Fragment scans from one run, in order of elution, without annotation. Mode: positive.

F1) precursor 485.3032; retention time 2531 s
467.232 100
426.276 27
311.343 27
448.873 27
344.241 25
458.516 25
364.151 24
313.291 22
372.267 21
211.103 21
307.276 21
293.275 21
227.260 16
325.332 16
351.118 16
223.096 15
478.059 14
406.416 13
400.099 11
260.188 11
205.108 10
401.093 10
330.170 10
436.906 10
440.215 9
361.330 9
403.266 9
145.073 9

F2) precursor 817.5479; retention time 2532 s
535.608 100
660.636 87
184.128 85
282.937 73
685.878 57
799.788 53
741.101 48
564.524 42
755.557 41
482.223 41
789.338 31
469.357 31
757.551 28
536.740 26
606.613 22
719.729 20
610.529 18
796.905 17
743.663 15
729.822 15
742.994 13
746.647 12

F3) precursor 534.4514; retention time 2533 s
516.438 100
517.439 98
525.661 47
474.297 26
447.425 23
492.353 20
498.456 17
490.546 17
502.295 16
488.463 16
450.294 14
440.326 14
429.289 13
308.237 12
386.048 12
460.196 11
241.179 11
359.337 11
471.398 10
512.743 9
293.017 8
310.176 8
441.208 8
312.132 8
461.017 7
185.045 7
449.158 7
511.599 6

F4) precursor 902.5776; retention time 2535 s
843.763 100
839.786 57
828.612 47
741.922 42
844.696 36
893.037 33
799.510 32
804.685 31
620.194 31
504.446 30
662.769 25
867.975 25
809.619 24
841.848 23
463.441 21
860.634 19
675.344 19
802.677 18
595.486 17
877.439 17
871.014 16
885.134 15
884.105 15
604.603 15
848.530 13
826.280 12
823.428 12
817.685 11

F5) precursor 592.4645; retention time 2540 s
104.107 100
592.469 42
184.073 19
125.000 4

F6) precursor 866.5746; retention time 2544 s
806.652 100
835.524 74
781.834 52
844.812 47
648.293 46
793.381 45
849.680 44
477.823 38
840.097 37
779.717 31
509.274 28
848.471 23
628.337 22
598.210 19
820.633 11
207.896 9

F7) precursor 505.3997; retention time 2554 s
488.353 100
487.578 17
359.267 12
470.094 10
461.006 7
385.233 5

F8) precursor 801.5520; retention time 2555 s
184.091 100
219.151 80
783.564 66
784.622 41
771.228 37
796.704 36
462.380 35
518.783 29
503.732 26
580.323 25
742.558 25
459.421 23
509.366 19
735.512 16
499.329 16
184.990 16
460.266 15
776.602 11
755.725 11
523.162 10
525.021 9
505.375 6

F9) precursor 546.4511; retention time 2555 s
529.441 100
546.448 91
345.195 30
447.394 20
346.187 13
528.599 11
405.261 7
488.068 6
332.199 6
221.101 5
489.267 4
406.070 4
537.929 4
443.387 3
437.217 3

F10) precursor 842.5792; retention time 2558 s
184.073 100
262.252 34
463.223 5
433.998 5
361.077 4
313.120 4
250.261 4
573.329 4
190.025 4
150.030 4
585.341 4
833.905 3
160.070 3
321.896 3

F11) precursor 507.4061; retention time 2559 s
489.399 100
497.970 27
337.403 23
449.224 23
485.823 19
466.125 19
371.227 18
422.271 17
447.399 17
490.507 16
472.425 16
400.449 15
421.451 15
137.124 13
179.145 11
402.264 11
460.407 10
375.072 10
281.284 10
433.325 9
398.181 8
451.271 8
224.957 8
443.451 7
170.958 7
431.315 7
355.210 6
173.084 6

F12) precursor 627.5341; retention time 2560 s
345.326 100
265.297 32
289.269 24
339.345 19
341.390 18
321.308 15
553.603 13
271.260 12
247.172 10
147.068 10
609.656 9
189.134 8
145.073 8
187.126 8
571.679 8
261.216 7
201.114 7
327.279 7
229.217 6
263.207 6
135.083 6
163.093 6
235.189 6
175.073 6
131.043 5
161.166 5
227.266 5
211.124 4

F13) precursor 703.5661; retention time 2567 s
184.056 100
685.870 42
684.600 27
645.360 24
383.196 21
359.077 20
185.101 18
590.443 18
695.354 15
519.344 15
186.028 12
621.551 12
632.393 11
449.409 9
471.773 9
447.208 7
582.640 7
660.249 7
531.419 5
687.799 5
512.283 4
619.302 4
642.362 4
643.622 3

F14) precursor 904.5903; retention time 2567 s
819.511 100
286.990 29
184.073 21
481.227 6
211.761 4
786.533 4
520.198 3
275.823 3
305.009 3
266.706 3
393.710 3

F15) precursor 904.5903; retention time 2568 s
819.560 100
286.991 15
846.574 12
872.601 12
845.627 9
649.296 9
885.747 8
387.940 7
886.498 5
874.834 5
650.305 5
848.675 4
833.663 4
816.822 4
710.298 4
803.597 4
508.289 4
792.975 4
824.616 4
877.489 3
320.074 3
711.060 3
636.484 3
432.296 3

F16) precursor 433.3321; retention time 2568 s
98.984 100
210.950 15
208.953 12
149.023 5

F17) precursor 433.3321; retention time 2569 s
320.976 100
322.818 56
377.153 20
275.258 20
415.454 20
319.019 20
187.097 9
209.063 7
283.306 4
391.178 3
289.262 3

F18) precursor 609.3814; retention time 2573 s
548.042 100
591.420 74
507.508 45
511.253 44
476.412 39
407.154 38
367.147 36
554.328 32
549.199 31
579.672 28
339.210 25
325.269 17
601.091 17
563.043 17
550.479 15
427.484 8

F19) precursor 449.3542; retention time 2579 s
291.113 100
290.142 78
142.059 63
289.180 32
309.221 26
308.246 15
99.097 9
431.425 9
347.258 5
322.934 3
346.264 3
390.129 3

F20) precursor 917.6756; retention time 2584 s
470.321 100
471.335 67
469.309 45
286.920 21
899.550 7
635.599 6
819.572 5
657.608 5
830.596 5
859.567 3

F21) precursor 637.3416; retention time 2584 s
637.342 100
431.175 62
367.203 21
581.241 17
311.141 13
184.073 11
375.112 10
337.193 8
525.179 8
281.130 8
385.214 5
393.086 4
255.078 3
353.188 2
243.018 2
319.050 2

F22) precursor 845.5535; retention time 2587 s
585.612 100
521.554 79
520.739 33
785.642 31
503.574 26
828.114 26
786.675 24
505.517 23
788.558 22
836.482 20
813.722 20
283.002 19
264.262 17
726.539 16
809.559 16
803.386 15
507.329 15
265.332 15
827.097 14
491.480 13
725.733 13
563.720 12
661.449 11
399.188 11
747.606 10
562.197 10
830.390 9
756.397 8

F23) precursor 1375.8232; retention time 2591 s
1060.746 100
1019.596 79
1093.249 66
1267.074 53
1357.916 48
1319.097 47
725.793 46
1232.569 44
1348.540 41
463.469 41
947.742 29
782.528 28
1327.180 28
684.197 25
954.750 22
655.645 20
1043.643 19
1303.431 19
1133.494 17

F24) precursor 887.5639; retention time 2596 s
627.586 100
869.608 57
829.887 28
851.812 24
645.575 24
802.778 23
800.834 20
831.257 17
753.292 16
786.569 15
286.999 14
739.762 14
725.705 14
523.359 13
623.428 13
813.589 13
789.614 12
299.088 12
827.090 12
535.439 11
704.623 11
592.270 11
609.560 10
545.551 10
503.300 10
687.441 10
764.531 9
699.644 9

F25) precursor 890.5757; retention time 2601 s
286.990 100
287.993 13
803.555 4
184.075 3
305.001 3

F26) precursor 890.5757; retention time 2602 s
287.004 100
872.572 41
803.752 11
288.026 10
873.791 10
854.624 7
831.733 7
699.390 7
855.910 7
881.456 7
648.554 5
830.352 5
861.142 5
591.360 5
858.395 5
656.622 4
672.464 4
493.349 4
802.730 4
737.335 4
863.239 3
289.008 3

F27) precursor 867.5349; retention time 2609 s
585.562 100
607.552 86
282.936 46
625.563 16
586.183 4
401.303 4

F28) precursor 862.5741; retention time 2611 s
844.615 100
775.559 80
505.327 55
700.534 45
524.224 39
845.733 38
771.701 37
580.340 36
506.151 35
558.369 32
238.001 25
770.538 22
663.641 21
761.741 18
553.540 18
568.509 15
818.564 14
854.007 14
339.288 14
799.721 13
751.585 13
581.658 13
724.158 13
603.519 12
805.179 11
833.389 11
335.417 11
577.609 11

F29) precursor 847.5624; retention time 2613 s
222.013 100
120.966 18
184.073 12
648.503 11
339.290 7
223.017 6
124.037 5
749.554 5
389.306 4
626.519 4
605.518 3
509.265 3

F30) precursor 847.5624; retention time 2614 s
648.707 100
222.043 97
509.269 69
746.648 67
749.761 32
662.679 28
585.651 24
459.297 23
788.211 21
587.588 17
804.573 16
629.235 15
728.592 15
803.615 15
789.185 12
664.795 11
699.350 11
829.497 11
761.651 10
513.391 10
494.755 10
805.603 10
223.100 9
719.791 9
790.359 9
285.169 9
630.247 9
339.373 9

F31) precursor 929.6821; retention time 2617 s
483.440 100
665.519 96
469.368 77
666.595 41
687.550 28
911.552 27
912.712 22
287.005 19
870.581 13
643.314 12
631.144 11
872.498 11
809.641 8
869.241 8
871.533 7
753.282 7
517.399 7
562.570 7
632.371 6
515.206 6
541.567 6
826.628 6
529.402 6
735.325 6
893.485 5
894.323 5
589.359 5
622.497 5

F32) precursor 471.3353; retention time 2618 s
471.334 100
330.175 25
331.179 10
329.172 8
171.005 3
437.503 3
131.934 2
129.093 2
181.000 2
207.959 2
374.179 2
199.941 2
395.425 2
417.769 2
314.877 2
404.011 2
240.916 2

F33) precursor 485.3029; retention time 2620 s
330.176 100
344.191 84
329.172 51
343.187 48
409.138 11
163.115 11
178.941 11
227.895 11

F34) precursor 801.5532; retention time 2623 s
783.481 100
219.158 73
784.706 63
184.120 50
459.196 44
765.593 40
771.622 35
714.628 32
641.357 30
559.649 27
462.481 24
574.194 22
791.236 22
745.702 19
460.847 19
508.435 19
341.393 16
463.276 16
537.764 15
382.275 14
401.452 14
743.581 13
718.032 13
713.536 12
460.082 12
545.076 12
306.213 11
497.716 10

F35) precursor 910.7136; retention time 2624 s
283.018 100
184.073 28
284.023 21
95.870 6
774.553 6
583.157 6
135.865 6
872.632 6
772.170 6
559.976 5
157.895 5
644.539 5
144.900 5
728.953 5

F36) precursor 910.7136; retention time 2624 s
650.629 100
282.956 44
628.663 22
649.612 22
883.406 12
892.557 11
284.016 8
651.588 7
826.465 6
825.611 6
850.731 5
627.507 5
667.573 4
851.491 3
874.634 3

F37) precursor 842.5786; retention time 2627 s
768.561 100
824.944 57
518.728 42
657.798 39
783.592 32
262.256 26
757.661 23
184.100 22
744.478 19
782.705 16
772.459 12
713.382 11
572.480 11
662.645 11
550.412 10
798.722 10
837.880 10
558.524 9
779.803 9
650.562 8
635.629 8
700.810 8
559.225 8
622.603 8
701.767 7
555.404 7
616.762 7
761.491 7

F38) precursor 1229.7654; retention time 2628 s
1211.920 100
981.106 35
769.420 31
1026.210 30
973.522 27
1185.574 27
1211.263 25
862.361 23
1067.625 22
842.269 19
945.856 17
873.094 15
666.976 15
966.851 13
606.663 12
1008.843 10
503.416 8
955.756 6
539.548 6
765.719 6
564.913 5
1070.448 5
947.801 4
719.105 3
938.703 3

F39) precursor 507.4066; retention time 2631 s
489.439 100
462.403 42
498.661 20
490.419 18
237.207 18
448.135 17
465.447 12
449.362 12
447.328 10
304.113 10
389.202 10
409.322 8
461.522 8
395.066 8
335.202 8
283.112 8
254.264 7
351.224 7
253.113 7
438.429 7
321.260 7
397.354 7
477.163 6
479.465 6
375.249 6
348.290 6
129.172 6
492.258 6

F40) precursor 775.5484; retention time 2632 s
184.048 100
757.599 48
184.959 33
513.278 18
491.365 17
677.573 15
634.790 15
687.820 14
716.605 14
725.754 14
525.196 13
635.450 11
587.788 10
651.783 10
711.491 10
415.468 10
493.338 10
445.544 8
456.350 8
710.058 7
715.717 7
519.553 7
629.408 6
480.547 6
585.413 6
516.545 6
704.638 6
663.462 5

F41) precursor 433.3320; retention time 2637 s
98.984 100
210.950 27
208.953 19
320.919 5
322.916 3

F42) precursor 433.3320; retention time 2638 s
320.929 100
322.982 75
319.020 14
321.946 13
211.070 10
275.146 8
209.021 7
415.345 7
141.128 6
377.439 6
99.029 5
289.222 4
149.101 4

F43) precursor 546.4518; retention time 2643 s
529.430 100
447.349 24
528.510 19
526.032 4
488.239 4
346.242 3
538.061 3
500.459 3

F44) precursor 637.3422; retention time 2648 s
431.201 100
375.126 41
367.241 12
581.307 12
311.129 4
337.288 4
385.223 4
353.220 4
417.194 3

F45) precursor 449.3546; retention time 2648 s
291.129 100
290.180 92
141.106 48
142.095 37
289.175 34
393.103 13
143.063 11
309.235 11
431.261 8
99.081 8
308.264 8
86.110 5
100.130 5
307.215 3
288.293 3
149.046 3
150.045 3
389.346 3
432.247 3

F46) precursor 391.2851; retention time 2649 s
373.372 100
331.213 45
349.023 36
359.265 29
335.222 26
327.356 17
219.027 13
123.022 11
149.031 10
251.089 6

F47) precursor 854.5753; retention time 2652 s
767.593 100
795.711 31
184.081 20
836.769 19
768.545 12
756.705 11
307.163 10
769.767 9
806.813 6
669.802 6
566.403 6
837.614 6
313.391 5
742.041 5
822.329 5
770.771 5
701.405 4
551.183 4
631.210 4
306.183 4
794.747 4
574.535 4
511.597 3
735.617 3
636.534 3
489.362 3
578.522 3
577.713 3

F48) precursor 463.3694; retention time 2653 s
445.436 100
290.116 86
305.139 81
308.130 66
156.117 60
141.104 60
142.026 57
323.228 54
291.196 53
304.126 49
309.210 40
99.095 34
289.079 33
155.134 32
446.225 31
322.204 26
307.211 23
403.214 22
85.036 18
407.136 12
427.301 12
351.270 12
419.361 11
167.079 11
321.097 11
417.404 11
149.012 11
221.077 10

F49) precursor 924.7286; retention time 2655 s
664.528 100
906.633 49
665.566 31
663.635 30
682.507 20
668.084 19
762.528 18
384.153 17
615.438 17
915.347 17
701.326 16
907.602 14
569.365 13
638.634 12
719.130 11
519.263 11
642.642 11
669.237 10
660.806 10
869.406 10
583.578 10
299.296 9
861.423 9
613.277 8
325.244 8
637.407 8
706.570 8
587.318 8

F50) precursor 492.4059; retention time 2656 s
474.449 100
477.466 17
434.279 11
462.533 10
429.433 8
456.405 8
447.366 6
404.143 5
307.277 4
270.094 3

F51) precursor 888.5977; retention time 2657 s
628.595 100
870.725 36
871.629 36
801.685 28
606.380 26
828.378 24
830.609 18
627.734 17
829.698 16
866.778 14
740.206 14
803.782 14
286.876 13
646.482 13
766.241 13
626.699 13
495.221 12
629.578 12
544.372 11
750.403 11
449.458 11
652.646 11
651.151 10
632.481 10
856.363 10
575.423 10
410.156 10
610.285 10

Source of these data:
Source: Homo sapiens
Acquired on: LTQ Orbitrap Velos
Time: 0 h
Strain: Calu-3
Material: cultured lung cells, lipid extract
Extract: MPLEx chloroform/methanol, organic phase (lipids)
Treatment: mock infection
Method: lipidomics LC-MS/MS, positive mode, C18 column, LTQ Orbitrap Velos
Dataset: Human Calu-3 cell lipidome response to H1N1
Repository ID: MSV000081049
